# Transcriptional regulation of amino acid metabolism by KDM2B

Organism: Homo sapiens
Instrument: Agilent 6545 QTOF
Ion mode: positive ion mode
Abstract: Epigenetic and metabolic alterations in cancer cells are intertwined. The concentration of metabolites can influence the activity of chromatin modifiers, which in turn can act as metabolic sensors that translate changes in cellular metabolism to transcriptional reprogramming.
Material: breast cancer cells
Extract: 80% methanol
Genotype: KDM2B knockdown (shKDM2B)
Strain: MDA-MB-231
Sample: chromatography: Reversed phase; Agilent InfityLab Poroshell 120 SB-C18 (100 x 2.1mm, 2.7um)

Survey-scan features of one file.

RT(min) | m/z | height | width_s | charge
7.46 | 193.1430 | 1.6e5 | 7 | -
7.49 | 376.2327 | 6.2e5 | 13 | 1
7.49 | 685.7112 | 2.8e5 | 5 | 3
7.50 | 201.1469 | 2.1e5 | 4 | 2
7.50 | 583.7510 | 2.0e5 | 4 | 2
7.51 | 348.2012 | 4.9e5 | 16 | 1
7.51 | 158.0959 | 3.4e5 | 4 | -
7.51 | 136.0213 | 2.8e5 | 17 | -
7.51 | 213.1589 | 1.6e5 | 40 | -
7.52 | 179.0634 | 1.0e6 | 430 | -
7.52 | 256.0357 | 1.9e5 | 4 | -
7.53 | 112.1121 | 1.7e5 | 42 | -
7.55 | 300.1802 | 2.8e5 | 48 | -
7.55 | 718.8255 | 1.9e5 | 4 | 2
7.55 | 726.8229 | 1.8e5 | 3 | 2
7.56 | 272.1486 | 3.2e5 | 37 | -
7.56 | 924.6775 | 2.0e5 | 4 | -
7.57 | 792.4091 | 1.3e6 | 6 | -
7.57 | 149.1170 | 1.3e6 | 4 | 1
7.57 | 678.9232 | 9.5e5 | 6 | -
7.57 | 791.7421 | 7.6e5 | 6 | 1
7.57 | 679.4941 | 4.8e5 | 6 | -
7.57 | 594.5593 | 3.9e5 | 6 | -
7.57 | 89.0794 | 2.9e5 | 532 | -
7.57 | 679.6384 | 2.1e5 | 5 | -
7.57 | 341.1161 | 1.9e5 | 5 | -
7.57 | 924.8772 | 1.7e5 | 5 | -
7.58 | 679.0660 | 1.1e6 | 6 | -
7.58 | 679.2086 | 1.1e6 | 6 | -
7.58 | 950.8885 | 1.0e6 | 6 | -
7.58 | 949.8882 | 8.7e5 | 6 | -
7.58 | 679.3514 | 8.5e5 | 6 | -
7.58 | 993.5057 | 6.7e5 | 6 | 1
7.58 | 1187.6078 | 6.2e5 | 6 | 2
7.58 | 594.3086 | 6.1e5 | 6 | -
7.58 | 594.4323 | 5.8e5 | 6 | -
7.58 | 993.9067 | 5.7e5 | 6 | -
7.58 | 828.0868 | 5.4e5 | 6 | -
7.58 | 1187.3610 | 5.4e5 | 6 | 2
7.58 | 827.9211 | 4.8e5 | 6 | 3
7.58 | 594.1833 | 4.5e5 | 6 | 2
7.58 | 954.0879 | 4.1e5 | 4 | -
7.58 | 994.1061 | 4.0e5 | 6 | -
7.58 | 709.9336 | 3.9e5 | 6 | -
7.58 | 678.7790 | 3.7e5 | 6 | 1
7.58 | 828.4203 | 3.5e5 | 6 | -
7.58 | 710.0770 | 3.1e5 | 6 | -
7.58 | 996.7012 | 3.0e5 | 6 | -
7.58 | 177.9802 | 2.8e5 | 394 | -
7.58 | 594.0580 | 2.7e5 | 4 | -
7.58 | 993.1035 | 2.5e5 | 6 | -
7.58 | 596.4337 | 2.4e5 | 3 | -
7.58 | 1187.1094 | 2.3e5 | 6 | -
7.58 | 710.2204 | 2.3e5 | 6 | -
7.58 | 130.9874 | 1.8e5 | 324 | -
7.58 | 828.7538 | 1.6e5 | 4 | -
7.58 | 827.7536 | 1.6e5 | 6 | -
7.58 | 621.5680 | 1.6e5 | 6 | -
7.58 | 710.3642 | 1.6e5 | 6 | -
7.58 | 709.6468 | 1.5e5 | 4 | -
7.59 | 993.7062 | 6.3e5 | 6 | -
7.59 | 993.3052 | 5.7e5 | 6 | 1
7.59 | 404.2202 | 2.6e5 | 4 | 2
7.59 | 996.9016 | 2.2e5 | 6 | -
7.59 | 996.5018 | 1.7e5 | 6 | 1
7.59 | 997.1020 | 1.6e5 | 6 | -
7.59 | 830.7549 | 1.4e5 | 6 | 3
7.61 | 709.7902 | 2.0e5 | 6 | -
7.61 | 109.1012 | 1.6e5 | 4 | -
7.61 | 621.3180 | 1.5e5 | 5 | -
7.63 | 244.1538 | 1.9e5 | 49 | -
7.64 | 292.1386 | 2.1e5 | 31 | -
7.64 | 390.2476 | 1.6e5 | 24 | -
7.65 | 419.3152 | 1.0e6 | 624 | -
7.65 | 261.0357 | 5.4e5 | 4 | -
7.65 | 279.1691 | 4.1e5 | 4 | 1
7.65 | 91.0394 | 2.9e5 | 147 | -
7.65 | 433.3306 | 2.1e5 | 168 | 1
7.65 | 246.1327 | 1.8e5 | 23 | -
7.65 | 985.7029 | 1.7e5 | 3 | -
7.65 | 821.4205 | 1.5e5 | 4 | -
7.65 | 821.5879 | 1.4e5 | 4 | -
7.67 | 794.2425 | 1.4e6 | 5 | 3
7.67 | 794.7466 | 1.2e6 | 5 | -
7.67 | 681.0677 | 1.1e6 | 5 | -
7.67 | 953.6909 | 1.0e6 | 6 | -
7.67 | 952.6922 | 7.5e5 | 5 | -
7.67 | 794.0779 | 6.8e5 | 5 | 1
7.67 | 782.8650 | 5.5e5 | 4 | 2
7.67 | 681.4977 | 5.5e5 | 5 | -
7.67 | 353.1162 | 5.1e5 | 4 | 1
7.67 | 797.4099 | 4.4e5 | 5 | -
7.67 | 595.9355 | 4.1e5 | 6 | 2
7.67 | 1190.8631 | 3.4e5 | 6 | 2
7.67 | 681.6411 | 2.9e5 | 5 | -
7.67 | 683.2096 | 2.7e5 | 6 | -
7.67 | 959.2941 | 2.3e5 | 4 | -
7.67 | 797.5792 | 2.3e5 | 6 | -
7.67 | 957.0929 | 2.2e5 | 5 | -
7.67 | 598.1854 | 2.0e5 | 5 | -
